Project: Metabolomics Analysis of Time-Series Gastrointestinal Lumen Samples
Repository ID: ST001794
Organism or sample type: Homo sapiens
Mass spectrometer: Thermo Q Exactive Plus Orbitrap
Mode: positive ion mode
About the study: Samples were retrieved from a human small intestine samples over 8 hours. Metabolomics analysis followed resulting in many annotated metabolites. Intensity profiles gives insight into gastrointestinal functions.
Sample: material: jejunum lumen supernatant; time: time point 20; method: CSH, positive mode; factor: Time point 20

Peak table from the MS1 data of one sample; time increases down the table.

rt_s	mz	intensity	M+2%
190	214.066	1.6e5	-
190	196.162	1.2e5	-
190	385.236	8.9e4	-
190	249.186	2.0e5	-
190	390.338	1.4e5	-
190	153.139	1.2e5	-
190	450.359	1.1e5	-
191	356.281	2.6e5	-
191	547.241	1.6e5	-
191	615.228	1.3e5	-
191	519.373	4.6e5	-
191	561.420	3.9e5	-
191	483.265	3.5e5	-
191	363.254	3.5e5	-
191	446.376	3.4e5	-
191	575.436	2.3e5	-
191	693.245	2.3e5	-
191	473.405	1.2e5	-
192	551.252	3.0e5	-
192	236.169	5.3e5	-
192	265.254	4.6e5	-
192	465.301	2.8e5	-
192	340.395	2.6e5	-
192	443.350	1.8e5	-
192	220.052	1.5e5	-
193	840.641	3.9e5	-
193	506.272	3.0e5	-
193	1646.175	2.9e5	-
193	460.346	2.8e5	-
193	844.599	1.9e5	-
193	159.027	1.7e5	-
193	443.276	1.1e5	-
193	1225.891	4.6e5	-
193	881.569	1.7e5	-
194	619.241	2.1e5	-
194	196.181	1.9e5	-
194	430.354	1.8e5	-
194	472.402	4.4e5	-
194	138.128	1.9e5	-
194	315.211	1.3e5	-
